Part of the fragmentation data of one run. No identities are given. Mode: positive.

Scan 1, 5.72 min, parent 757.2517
125.0002 (4) 184.0732 (100) 185.0759 (9) 754.1827 (3) 755.1812 (4)

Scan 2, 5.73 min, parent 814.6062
184.0732 (15) 631.4716 (6) 755.4627 (7) 756.5545 (100) 814.5977 (21)

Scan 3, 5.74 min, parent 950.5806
184.0730 (11) 756.5523 (100) 950.5807 (25)

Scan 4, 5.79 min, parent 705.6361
125.0009 (4) 184.0746 (100) 185.0773 (45) 186.0786 (21) 687.5706 (5) 703.3450 (4)

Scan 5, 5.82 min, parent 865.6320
86.0991 (4) 184.0746 (17) 198.0910 (2) 264.2702 (3) 265.2737 (3) 520.5148 (3) 521.5125 (4) 522.5206 (4) 523.5196 (6) 794.5690 (10) 806.5709 (7) 807.5724 (96) 807.6282 (2) 847.6232 (13) 847.6626 (2) 865.6394 (100)

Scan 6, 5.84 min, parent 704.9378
86.0988 (3) 125.0006 (7) 184.0743 (100) 185.0765 (33) 686.5671 (7) 702.3427 (5)

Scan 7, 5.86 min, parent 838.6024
184.0738 (19) 780.5540 (100) 838.6115 (21)

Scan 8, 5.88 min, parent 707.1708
86.0987 (2) 125.0000 (3) 184.0736 (100) 185.0746 (9) 186.0786 (3) 704.2858 (5)

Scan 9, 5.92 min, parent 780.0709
125.0015 (2) 126.0063 (2) 184.0743 (100) 185.0778 (13) 186.0792 (3) 463.2354 (2) 464.3229 (4) 504.3505 (2) 560.3218 (2) 596.4665 (5) 596.5092 (2) 659.4679 (3) 720.4575 (13) 726.6070 (3) 730.5402 (10) 758.8786 (3) 767.5630 (4) 778.0842 (11)

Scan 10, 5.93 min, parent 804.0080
146.9825 (6) 184.0744 (66) 184.0965 (2) 185.0754 (4) 504.3600 (2) 620.4596 (15) 620.4828 (19) 621.4741 (13) 666.2847 (5) 692.4971 (3) 743.6184 (6) 744.4722 (43) 744.5150 (6) 744.5371 (6) 745.4683 (37) 745.5480 (100) 745.5696 (29) 745.5945 (6) 774.0086 (13) 778.5800 (8) 785.6356 (11)

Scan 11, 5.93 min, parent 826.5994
124.9999 (1) 184.0731 (23) 185.0804 (1) 503.3436 (1) 524.3055 (1) 529.3499 (1) 621.4881 (1) 643.4786 (2) 643.5216 (2) 669.5366 (1) 671.4890 (1) 766.4146 (1) 767.4661 (4) 768.5538 (26) 802.5252 (1) 806.5303 (1) 808.5967 (2) 818.5912 (1) 824.0042 (1) 826.5948 (100)

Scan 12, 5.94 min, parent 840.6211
184.0740 (18) 782.5698 (100)

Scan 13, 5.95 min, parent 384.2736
67.0558 (2) 77.0429 (1) 79.0563 (1) 86.0991 (2) 93.0716 (1) 104.1074 (1) 104.1113 (1) 118.9213 (4) 125.0061 (1) 136.9308 (4) 147.1211 (1) 162.9463 (27) 180.9568 (2) 184.0721 (3) 222.0211 (8) 240.0312 (3) 262.2516 (13) 264.2704 (4) 284.2980 (1) 292.3065 (2) 322.2387 (1) 345.7356 (1) 354.7328 (1) 375.2668 (23) 375.7645 (1) 384.2740 (100)

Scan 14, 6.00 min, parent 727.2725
125.0024 (18) 184.0732 (100) 544.5007 (13) 667.4850 (51) 668.4885 (42)

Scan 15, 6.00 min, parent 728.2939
184.0729 (100) 544.5106 (35) 667.4991 (23) 668.4909 (53) 668.5127 (23) 669.5077 (62)

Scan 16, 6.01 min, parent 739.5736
184.0777 (1) 313.3002 (1) 556.4781 (1) 556.5027 (17) 556.5358 (2) 597.4996 (3) 598.4921 (14) 680.4987 (22) 722.3465 (2) 739.5682 (100)

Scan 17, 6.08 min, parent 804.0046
184.0741 (100) 783.5662 (24) 783.5831 (8)

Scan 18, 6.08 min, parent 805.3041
125.0011 (3) 184.0734 (100) 185.0714 (6)

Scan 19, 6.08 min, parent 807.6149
86.0988 (4) 125.0008 (10) 184.0738 (100) 184.8559 (7) 184.9680 (3) 185.0758 (36) 496.3395 (3) 497.3421 (3) 624.5034 (2) 805.0146 (19)

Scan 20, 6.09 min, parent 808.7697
86.0991 (3) 125.0006 (8) 184.0740 (100) 185.0764 (48) 186.0780 (22) 806.0137 (15)

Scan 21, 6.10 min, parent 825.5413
86.1017 (1) 184.0714 (1) 367.1954 (1) 478.3240 (15) 491.2763 (1) 550.2645 (1) 550.3276 (13) 569.2957 (1) 623.5019 (8) 661.4191 (2) 697.4224 (4) 697.4534 (1) 712.2658 (7) 766.5603 (3) 772.5077 (3) 785.4399 (6) 806.5897 (2) 822.9323 (4) 825.5455 (100)

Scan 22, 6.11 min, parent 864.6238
184.0735 (15) 540.5356 (3) 806.5685 (100) 864.6233 (12)

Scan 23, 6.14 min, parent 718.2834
86.0995 (2) 125.0019 (5) 184.0744 (100) 185.0772 (9) 699.5774 (2) 700.5772 (2) 716.3217 (2)

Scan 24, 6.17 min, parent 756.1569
166.0593 (5) 184.0728 (100)

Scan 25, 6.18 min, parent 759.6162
86.0986 (4) 125.0006 (9) 184.0740 (100) 184.8557 (4) 185.0759 (37) 497.3428 (3) 757.1658 (12)

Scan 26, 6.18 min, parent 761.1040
86.0984 (2) 125.0005 (6) 184.0735 (100) 185.0766 (29) 186.0774 (11) 758.1698 (3) 759.5687 (5)

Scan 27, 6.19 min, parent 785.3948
125.0002 (5) 184.0734 (100) 185.0762 (35) 186.0783 (22) 783.0911 (3)

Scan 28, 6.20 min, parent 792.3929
125.0003 (7) 184.0737 (100) 185.0749 (4) 758.5709 (26) 782.5709 (54) 783.5737 (45) 784.5692 (12) 784.6073 (11)

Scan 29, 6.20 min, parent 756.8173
184.0731 (100) 185.0764 (8)

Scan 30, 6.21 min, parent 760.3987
86.0979 (2) 125.0001 (5) 184.0738 (100) 185.0763 (24) 186.0776 (8) 758.1687 (3)

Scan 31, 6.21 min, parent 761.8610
125.0001 (4) 184.0739 (100) 185.0768 (44) 186.0782 (34) 187.0806 (5) 759.1603 (6)

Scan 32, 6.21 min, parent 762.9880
125.0001 (6) 184.0734 (100) 185.0766 (55) 186.0774 (48) 187.0803 (7) 188.0823 (2) 760.2073 (2)

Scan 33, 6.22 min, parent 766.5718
184.0735 (23) 623.5042 (5) 624.5041 (8) 625.5090 (51) 766.5706 (100)

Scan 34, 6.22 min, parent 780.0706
184.0740 (76) 185.0788 (18) 597.4815 (50) 625.4978 (8) 721.4844 (9) 758.5635 (19) 759.5709 (100) 759.6071 (9) 760.5622 (28) 760.5939 (75)

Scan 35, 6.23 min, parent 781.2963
125.0008 (4) 146.9801 (25) 184.0736 (100) 184.0896 (15) 479.3405 (13) 575.5062 (49) 576.5110 (19) 597.4783 (99) 598.4758 (14) 721.4657 (18) 721.4863 (10) 722.4642 (11) 722.4907 (21) 759.5759 (48) 760.5774 (22) 778.0938 (11)

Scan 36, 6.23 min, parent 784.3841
86.0975 (2) 125.0007 (4) 184.0734 (100) 185.0760 (19) 186.0773 (6)

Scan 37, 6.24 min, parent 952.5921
184.0735 (13) 758.5694 (100) 952.5953 (20)

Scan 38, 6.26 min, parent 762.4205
125.0018 (7) 184.0732 (100) 185.0757 (38) 186.0778 (43) 187.0816 (10) 759.1520 (4) 760.1624 (12)

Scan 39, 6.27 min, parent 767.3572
184.0730 (21) 623.5049 (2) 625.5116 (3) 626.5107 (5) 758.5666 (100)

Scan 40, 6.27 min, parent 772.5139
125.0022 (8) 139.0159 (3) 184.0727 (100) 186.0829 (9) 198.0874 (10) 290.2849 (5) 354.2781 (4) 383.2577 (13) 385.2757 (88) 388.2618 (58) 631.4880 (5) 631.5526 (9) 770.0967 (8)

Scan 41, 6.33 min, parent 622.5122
104.1072 (3) 104.1242 (2) 622.5135 (100)

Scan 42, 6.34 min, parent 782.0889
86.0981 (2) 125.0020 (3) 184.0727 (100) 598.4791 (13) 722.4772 (7)

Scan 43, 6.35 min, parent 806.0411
184.0728 (100) 184.0937 (11) 185.0787 (6) 504.3372 (38) 600.5117 (10) 746.4979 (23) 747.5775 (23) 786.5842 (12)

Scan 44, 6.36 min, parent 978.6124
184.0732 (12) 784.5844 (100) 978.6060 (27)

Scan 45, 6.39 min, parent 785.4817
86.0985 (3) 125.0006 (7) 184.0739 (100) 185.0762 (33) 783.0969 (13)

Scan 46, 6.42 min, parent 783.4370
124.9998 (3) 184.0728 (100) 185.0769 (10) 772.5734 (3) 780.0491 (3) 781.0532 (2) 781.0923 (3)

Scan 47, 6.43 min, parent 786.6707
125.0003 (5) 184.0739 (100) 185.0766 (44) 186.0780 (19) 784.0909 (11)

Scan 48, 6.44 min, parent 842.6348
184.0737 (17) 784.5831 (100) 842.6288 (23)

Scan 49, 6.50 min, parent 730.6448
125.0015 (4) 184.0742 (100) 589.5143 (28) 589.5478 (2)

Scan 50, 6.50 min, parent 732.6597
125.0014 (4) 184.0746 (100) 185.0769 (27) 714.5983 (6) 730.2812 (4)

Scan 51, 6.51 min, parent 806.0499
124.9977 (4) 125.0086 (3) 184.0736 (100) 185.0775 (13) 480.3438 (4) 651.5296 (4) 792.5822 (18) 806.0613 (5)

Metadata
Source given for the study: Homo sapiens/Rattus norvegicus
Method: QTOF positive mode
Dataset: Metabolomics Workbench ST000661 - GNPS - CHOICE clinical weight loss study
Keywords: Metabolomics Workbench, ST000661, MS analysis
